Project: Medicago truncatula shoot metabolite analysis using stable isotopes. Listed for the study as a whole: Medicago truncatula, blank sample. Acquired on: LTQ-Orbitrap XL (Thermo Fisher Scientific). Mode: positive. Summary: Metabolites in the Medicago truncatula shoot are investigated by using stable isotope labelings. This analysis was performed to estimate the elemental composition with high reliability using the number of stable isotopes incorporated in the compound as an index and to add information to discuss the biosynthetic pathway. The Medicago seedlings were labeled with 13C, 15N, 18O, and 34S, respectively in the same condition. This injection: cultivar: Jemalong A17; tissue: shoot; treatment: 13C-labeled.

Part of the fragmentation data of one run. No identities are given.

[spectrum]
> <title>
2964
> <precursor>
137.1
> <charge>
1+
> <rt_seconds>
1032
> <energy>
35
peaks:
81.1 / 4;
90.0 / 100;
91.0 / 4;
95.0 / 5;
118.9 / 4;
120.1 / 6

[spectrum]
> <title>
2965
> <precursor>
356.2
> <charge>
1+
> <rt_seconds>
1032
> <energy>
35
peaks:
183.3 / 7;
190.3 / 8;
191.2 / 8;
192.2 / 3;
201.2 / 9;
208.2 / 5;
219.2 / 40;
237.4 / 5;
295.2 / 28;
296.4 / 3;
310.3 / 3;
311.3 / 72;
312.3 / 16;
313.2 / 6;
317.3 / 8;
322.3 / 7;
334.9 / 6;
340.2 / 100;
341.2 / 43;
349.0 / 7

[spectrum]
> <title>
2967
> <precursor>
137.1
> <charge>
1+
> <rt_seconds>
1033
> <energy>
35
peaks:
81.1 / 5;
89.0 / 28;
90.0 / 100;
91.2 / 15;
95.1 / 5;
109.0 / 3;
119.0 / 6;
120.0 / 10;
124.7 / 3

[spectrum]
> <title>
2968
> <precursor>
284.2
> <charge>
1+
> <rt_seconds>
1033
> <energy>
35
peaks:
228.1 / 100;
239.2 / 14;
266.1 / 6

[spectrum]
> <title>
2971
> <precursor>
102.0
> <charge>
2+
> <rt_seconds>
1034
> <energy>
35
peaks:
59.9 / 100;
75.1 / 4;
81.9 / 97;
86.0 / 10;
90.7 / 67

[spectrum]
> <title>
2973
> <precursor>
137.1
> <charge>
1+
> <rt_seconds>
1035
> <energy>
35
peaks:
81.1 / 6;
89.1 / 31;
90.0 / 100;
91.0 / 15;
95.0 / 7;
117.8 / 4;
119.0 / 9;
120.0 / 10

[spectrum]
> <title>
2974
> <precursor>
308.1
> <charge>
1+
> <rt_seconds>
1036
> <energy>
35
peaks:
139.1 / 4;
140.1 / 86;
141.1 / 100;
168.0 / 6;
169.1 / 4;
290.2 / 10;
291.3 / 4

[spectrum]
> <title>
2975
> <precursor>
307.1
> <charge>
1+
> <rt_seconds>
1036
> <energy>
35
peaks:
139.1 / 36;
140.1 / 100;
141.0 / 53;
167.1 / 4;
168.0 / 6;
289.2 / 17;
290.2 / 6

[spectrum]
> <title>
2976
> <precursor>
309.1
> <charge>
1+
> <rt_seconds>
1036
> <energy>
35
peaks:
140.2 / 8;
141.1 / 100;
169.0 / 7;
291.1 / 7

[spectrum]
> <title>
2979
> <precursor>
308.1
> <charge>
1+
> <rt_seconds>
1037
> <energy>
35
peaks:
139.1 / 17;
140.2 / 78;
141.1 / 100;
168.1 / 4;
169.1 / 5;
289.2 / 4;
290.2 / 6;
291.2 / 4

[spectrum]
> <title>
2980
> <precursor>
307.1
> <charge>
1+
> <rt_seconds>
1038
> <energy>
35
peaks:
139.1 / 35;
140.1 / 100;
141.1 / 44;
167.0 / 3;
168.2 / 6;
289.2 / 10

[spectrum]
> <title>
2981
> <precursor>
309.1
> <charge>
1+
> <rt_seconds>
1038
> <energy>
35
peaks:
140.1 / 8;
141.1 / 100;
169.0 / 6;
291.2 / 7

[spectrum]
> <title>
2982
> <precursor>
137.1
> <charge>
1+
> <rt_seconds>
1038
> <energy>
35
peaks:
81.0 / 3;
90.0 / 100;
91.0 / 4;
95.1 / 5;
119.0 / 5;
120.0 / 6;
127.8 / 3

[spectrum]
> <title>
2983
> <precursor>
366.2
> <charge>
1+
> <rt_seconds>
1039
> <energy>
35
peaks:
349.2 / 31;
350.2 / 100

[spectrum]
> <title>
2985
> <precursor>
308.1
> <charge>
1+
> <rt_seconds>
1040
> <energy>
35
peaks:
139.1 / 18;
140.1 / 77;
141.1 / 100;
168.0 / 4;
169.1 / 5;
243.2 / 7;
289.3 / 8;
290.2 / 9;
291.2 / 7

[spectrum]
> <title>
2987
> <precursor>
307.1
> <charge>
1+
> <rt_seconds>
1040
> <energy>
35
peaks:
139.1 / 41;
140.1 / 100;
141.1 / 47;
167.0 / 3;
168.0 / 6;
215.1 / 12;
243.2 / 41;
261.3 / 5;
262.2 / 5;
278.3 / 3;
286.4 / 3;
289.1 / 25;
290.1 / 7;
297.9 / 5

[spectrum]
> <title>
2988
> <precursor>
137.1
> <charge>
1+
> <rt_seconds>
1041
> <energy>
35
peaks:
81.0 / 4;
90.0 / 100;
91.0 / 4;
95.0 / 5;
118.9 / 4;
120.0 / 6

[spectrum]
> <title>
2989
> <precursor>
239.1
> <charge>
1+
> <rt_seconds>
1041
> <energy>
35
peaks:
133.1 / 5;
147.2 / 3;
175.1 / 74;
192.1 / 5;
193.1 / 4;
210.4 / 3;
221.0 / 100

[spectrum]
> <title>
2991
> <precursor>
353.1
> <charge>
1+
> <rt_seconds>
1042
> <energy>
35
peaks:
177.0 / 4;
311.4 / 3;
329.3 / 4;
334.4 / 17;
335.1 / 100;
336.1 / 18

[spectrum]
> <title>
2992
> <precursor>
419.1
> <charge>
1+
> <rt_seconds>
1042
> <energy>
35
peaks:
127.0 / 16;
144.5 / 7;
145.2 / 42;
163.0 / 70;
206.3 / 5;
207.1 / 10;
251.3 / 34;
268.2 / 7;
270.9 / 34;
289.0 / 100;
306.5 / 10;
307.1 / 88;
356.2 / 6;
357.2 / 9;
373.2 / 20;
374.1 / 14;
382.9 / 18;
400.3 / 8;
401.1 / 39;
402.3 / 8;
409.6 / 11;
410.5 / 8

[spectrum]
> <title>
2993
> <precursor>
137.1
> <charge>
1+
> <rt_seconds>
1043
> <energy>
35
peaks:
81.0 / 4;
90.0 / 100;
91.0 / 5;
95.0 / 5;
118.9 / 4;
120.1 / 6;
127.8 / 3

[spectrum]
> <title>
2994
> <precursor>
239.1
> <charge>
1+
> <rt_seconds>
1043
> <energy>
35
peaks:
89.0 / 3;
133.0 / 8;
147.0 / 3;
175.1 / 65;
192.1 / 5;
193.1 / 5;
197.3 / 3;
210.2 / 4;
211.3 / 4;
221.1 / 100;
230.0 / 4

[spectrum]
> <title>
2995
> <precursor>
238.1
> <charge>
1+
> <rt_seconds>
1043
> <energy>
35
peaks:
146.0 / 4;
174.1 / 79;
191.1 / 6;
192.1 / 8;
193.1 / 6;
196.2 / 10;
197.1 / 3;
209.2 / 9;
210.2 / 20;
217.4 / 5;
220.0 / 100;
223.2 / 8

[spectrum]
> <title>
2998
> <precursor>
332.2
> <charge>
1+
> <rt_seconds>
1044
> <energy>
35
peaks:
108.1 / 3;
238.9 / 25;
257.1 / 14;
280.6 / 5;
281.2 / 14;
298.4 / 18;
299.0 / 100;
316.3 / 11

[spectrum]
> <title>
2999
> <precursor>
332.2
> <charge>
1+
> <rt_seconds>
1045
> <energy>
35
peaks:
238.1 / 19;
256.1 / 13;
280.0 / 15;
298.0 / 100;
315.3 / 7

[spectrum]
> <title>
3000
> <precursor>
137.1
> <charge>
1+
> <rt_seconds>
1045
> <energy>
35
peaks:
81.1 / 4;
90.0 / 100;
91.0 / 4;
95.0 / 5;
119.0 / 3;
120.1 / 5

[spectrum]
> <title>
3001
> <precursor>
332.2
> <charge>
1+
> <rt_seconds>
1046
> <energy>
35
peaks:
237.0 / 24;
255.1 / 17;
279.0 / 17;
296.4 / 17;
297.1 / 100;
314.3 / 6

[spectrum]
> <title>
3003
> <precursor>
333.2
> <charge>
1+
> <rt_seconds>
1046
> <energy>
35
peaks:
237.0 / 12;
238.1 / 18;
239.1 / 13;
254.9 / 11;
256.0 / 15;
257.1 / 6;
279.1 / 11;
280.1 / 13;
281.1 / 9;
296.5 / 13;
297.1 / 68;
298.0 / 100;
299.0 / 48

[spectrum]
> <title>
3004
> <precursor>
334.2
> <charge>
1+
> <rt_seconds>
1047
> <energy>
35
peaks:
238.9 / 26;
256.3 / 3;
257.2 / 16;
281.1 / 17;
298.4 / 37;
299.0 / 100;
303.9 / 4

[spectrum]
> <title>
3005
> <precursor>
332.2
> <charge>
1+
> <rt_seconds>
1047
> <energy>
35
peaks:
237.2 / 18;
254.9 / 14;
279.1 / 14;
296.9 / 100

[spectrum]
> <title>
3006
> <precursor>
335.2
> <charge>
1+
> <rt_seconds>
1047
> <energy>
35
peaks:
108.1 / 4;
133.1 / 4;
239.3 / 8;
240.1 / 23;
257.2 / 7;
258.1 / 15;
281.3 / 5;
282.2 / 19;
290.2 / 4;
299.2 / 48;
300.0 / 100;
304.5 / 9;
305.2 / 11;
317.2 / 7

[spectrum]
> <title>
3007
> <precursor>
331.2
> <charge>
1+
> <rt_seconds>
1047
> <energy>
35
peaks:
236.1 / 24;
254.2 / 13;
278.1 / 18;
295.4 / 16;
296.0 / 100;
313.3 / 4

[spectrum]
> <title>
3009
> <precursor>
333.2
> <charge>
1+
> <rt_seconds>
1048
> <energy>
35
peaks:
237.0 / 15;
238.1 / 16;
239.1 / 10;
255.1 / 9;
256.1 / 16;
257.1 / 7;
279.2 / 11;
280.2 / 12;
281.2 / 7;
297.0 / 84;
298.0 / 100;
299.1 / 40

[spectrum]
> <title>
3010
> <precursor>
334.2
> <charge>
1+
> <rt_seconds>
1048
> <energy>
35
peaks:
239.0 / 21;
257.1 / 11;
281.1 / 17;
297.5 / 3;
298.9 / 100;
304.2 / 3

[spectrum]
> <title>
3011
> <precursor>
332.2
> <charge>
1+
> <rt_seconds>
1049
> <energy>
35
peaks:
236.5 / 3;
237.2 / 20;
254.9 / 17;
279.1 / 18;
296.4 / 12;
297.1 / 100

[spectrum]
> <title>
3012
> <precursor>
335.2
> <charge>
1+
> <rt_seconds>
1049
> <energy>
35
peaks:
108.1 / 4;
133.0 / 3;
230.0 / 4;
230.8 / 5;
239.3 / 9;
240.1 / 21;
257.0 / 7;
258.0 / 13;
281.3 / 7;
282.1 / 17;
290.2 / 5;
291.2 / 3;
298.4 / 6;
299.1 / 49;
300.1 / 100;
304.8 / 34;
317.2 / 3

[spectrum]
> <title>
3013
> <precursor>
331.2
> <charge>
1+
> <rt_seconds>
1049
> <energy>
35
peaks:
235.5 / 4;
236.2 / 18;
253.2 / 3;
254.1 / 12;
278.1 / 16;
295.9 / 100

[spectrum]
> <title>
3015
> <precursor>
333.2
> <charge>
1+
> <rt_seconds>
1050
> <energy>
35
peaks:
108.1 / 3;
237.1 / 15;
238.1 / 24;
239.2 / 13;
255.0 / 12;
256.1 / 17;
257.1 / 9;
279.1 / 13;
280.1 / 18;
281.1 / 9;
296.5 / 16;
297.2 / 100;
298.1 / 99;
299.0 / 48;
303.5 / 3

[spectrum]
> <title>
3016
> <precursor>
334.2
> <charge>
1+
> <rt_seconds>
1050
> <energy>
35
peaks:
108.1 / 3;
238.3 / 4;
239.1 / 26;
256.4 / 7;
257.1 / 15;
281.0 / 22;
298.5 / 45;
299.1 / 100;
303.9 / 8

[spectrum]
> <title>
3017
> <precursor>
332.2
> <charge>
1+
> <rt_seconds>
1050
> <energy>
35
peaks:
236.6 / 4;
237.2 / 16;
255.0 / 14;
279.2 / 14;
296.9 / 100

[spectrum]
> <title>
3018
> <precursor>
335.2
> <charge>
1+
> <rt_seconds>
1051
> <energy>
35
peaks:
108.1 / 5;
133.0 / 4;
230.4 / 5;
239.3 / 7;
240.2 / 25;
257.3 / 7;
258.1 / 16;
281.5 / 9;
282.2 / 21;
290.3 / 6;
291.4 / 4;
298.3 / 5;
299.4 / 72;
300.1 / 100;
304.5 / 20;
305.1 / 23

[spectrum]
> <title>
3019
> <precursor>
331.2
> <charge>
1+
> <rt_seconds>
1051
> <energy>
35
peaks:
236.1 / 24;
253.4 / 6;
254.1 / 11;
278.1 / 19;
295.4 / 16;
296.0 / 100

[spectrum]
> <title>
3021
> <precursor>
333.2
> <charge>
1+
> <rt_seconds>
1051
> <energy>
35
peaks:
237.2 / 12;
238.1 / 18;
239.1 / 12;
255.1 / 12;
256.1 / 14;
257.2 / 8;
279.2 / 11;
280.1 / 14;
281.1 / 11;
296.9 / 79;
298.0 / 100;
299.0 / 51;
303.5 / 3;
304.1 / 4

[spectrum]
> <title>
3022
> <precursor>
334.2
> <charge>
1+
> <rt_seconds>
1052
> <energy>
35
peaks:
239.0 / 25;
256.2 / 3;
257.2 / 14;
281.0 / 19;
298.3 / 17;
299.0 / 100;
303.9 / 10

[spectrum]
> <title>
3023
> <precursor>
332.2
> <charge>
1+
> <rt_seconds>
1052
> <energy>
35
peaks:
237.0 / 21;
255.1 / 13;
279.1 / 15;
296.9 / 100

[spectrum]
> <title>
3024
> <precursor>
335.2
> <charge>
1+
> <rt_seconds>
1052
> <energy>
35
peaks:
108.0 / 4;
229.9 / 4;
230.8 / 5;
239.3 / 7;
240.2 / 17;
257.0 / 6;
258.2 / 15;
281.2 / 6;
282.1 / 18;
290.3 / 5;
299.0 / 36;
300.0 / 100;
304.5 / 17;
305.2 / 16

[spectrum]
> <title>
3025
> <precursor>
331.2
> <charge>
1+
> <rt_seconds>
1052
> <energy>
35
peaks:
236.1 / 23;
253.5 / 5;
254.1 / 12;
278.0 / 16;
295.4 / 13;
296.0 / 100

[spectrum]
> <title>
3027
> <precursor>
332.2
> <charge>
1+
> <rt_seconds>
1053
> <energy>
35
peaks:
108.0 / 4;
229.8 / 4;
238.1 / 19;
239.1 / 19;
240.1 / 7;
256.1 / 12;
257.0 / 13;
258.2 / 5;
280.1 / 15;
281.1 / 16;
282.1 / 6;
297.3 / 14;
298.0 / 100;
299.0 / 98;
300.1 / 28;
303.4 / 4;
304.4 / 6;
305.1 / 4

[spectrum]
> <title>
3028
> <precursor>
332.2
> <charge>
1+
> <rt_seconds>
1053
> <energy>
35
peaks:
238.0 / 20;
255.9 / 17;
280.1 / 13;
297.9 / 100

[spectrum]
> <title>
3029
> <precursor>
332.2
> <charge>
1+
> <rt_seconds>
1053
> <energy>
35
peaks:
237.1 / 20;
254.9 / 15;
279.0 / 15;
296.9 / 100

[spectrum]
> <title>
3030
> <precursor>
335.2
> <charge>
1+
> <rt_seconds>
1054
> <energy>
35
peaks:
107.9 / 4;
133.0 / 3;
239.2 / 5;
240.1 / 22;
257.3 / 4;
258.1 / 13;
282.1 / 18;
290.3 / 5;
291.3 / 3;
299.1 / 27;
300.0 / 100;
304.9 / 26;
317.3 / 3

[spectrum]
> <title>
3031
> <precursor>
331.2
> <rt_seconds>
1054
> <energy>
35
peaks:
236.0 / 20;
253.4 / 4;
254.2 / 13;
278.1 / 15;
295.9 / 100;
313.3 / 3

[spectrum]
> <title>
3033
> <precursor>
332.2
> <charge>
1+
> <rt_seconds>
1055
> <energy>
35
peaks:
108.1 / 4;
237.5 / 5;
238.2 / 19;
239.1 / 15;
240.1 / 6;
255.4 / 3;
256.2 / 15;
257.1 / 13;
258.0 / 3;
280.0 / 15;
281.1 / 17;
282.1 / 7;
297.4 / 20;
298.1 / 100;
299.0 / 95;
300.0 / 29;
304.0 / 4;
304.9 / 6

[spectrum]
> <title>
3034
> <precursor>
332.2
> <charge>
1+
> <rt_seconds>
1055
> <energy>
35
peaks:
238.0 / 21;
256.1 / 13;
280.0 / 16;
297.9 / 100

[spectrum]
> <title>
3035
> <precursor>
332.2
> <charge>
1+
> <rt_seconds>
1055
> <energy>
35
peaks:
236.6 / 4;
237.2 / 16;
255.1 / 14;
279.1 / 17;
296.9 / 100

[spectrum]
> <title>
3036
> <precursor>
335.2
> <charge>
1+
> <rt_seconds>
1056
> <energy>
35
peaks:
108.1 / 4;
133.1 / 4;
239.0 / 6;
240.1 / 22;
257.2 / 5;
258.2 / 15;
281.2 / 4;
282.1 / 18;
290.2 / 4;
298.5 / 4;
299.3 / 33;
300.0 / 100;
304.9 / 14;
317.4 / 5

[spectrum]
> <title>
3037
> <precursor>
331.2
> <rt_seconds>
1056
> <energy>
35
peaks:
236.0 / 25;
254.1 / 20;
278.1 / 19;
295.4 / 23;
296.1 / 100;
313.2 / 8

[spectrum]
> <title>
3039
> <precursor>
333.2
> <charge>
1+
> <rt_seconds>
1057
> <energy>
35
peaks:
237.0 / 15;
238.1 / 21;
239.1 / 12;
255.0 / 12;
256.1 / 16;
257.0 / 6;
279.0 / 12;
280.1 / 15;
281.1 / 9;
296.4 / 10;
297.1 / 76;
298.0 / 100;
299.0 / 43;
314.5 / 4;
315.4 / 5

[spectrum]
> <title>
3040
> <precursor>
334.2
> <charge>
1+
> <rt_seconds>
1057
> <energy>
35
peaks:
239.0 / 24;
256.2 / 4;
257.2 / 14;
281.0 / 20;
298.3 / 17;
299.0 / 100;
316.3 / 5

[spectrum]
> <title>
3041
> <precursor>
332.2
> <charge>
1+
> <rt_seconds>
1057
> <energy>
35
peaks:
237.0 / 20;
254.9 / 17;
279.0 / 17;
297.0 / 100;
314.3 / 6;
315.2 / 3

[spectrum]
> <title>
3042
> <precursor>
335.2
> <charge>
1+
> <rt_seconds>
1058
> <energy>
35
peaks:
108.0 / 4;
133.0 / 3;
239.9 / 29;
257.2 / 4;
258.0 / 17;
282.0 / 21;
289.1 / 3;
290.2 / 6;
291.3 / 3;
299.4 / 39;
300.1 / 100;
305.0 / 5;
317.2 / 9;
318.0 / 4

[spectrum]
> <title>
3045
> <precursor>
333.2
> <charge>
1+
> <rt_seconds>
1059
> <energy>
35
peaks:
108.1 / 3;
237.1 / 15;
238.1 / 17;
239.2 / 13;
255.0 / 12;
256.0 / 15;
257.0 / 9;
279.1 / 13;
280.1 / 18;
281.2 / 9;
287.2 / 4;
297.0 / 89;
298.0 / 100;
299.0 / 46;
313.4 / 4;
314.5 / 10;
315.3 / 14;
316.2 / 7

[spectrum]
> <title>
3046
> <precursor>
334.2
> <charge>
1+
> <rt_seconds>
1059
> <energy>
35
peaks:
239.1 / 15;
257.0 / 12;
281.1 / 16;
299.0 / 100;
316.3 / 7
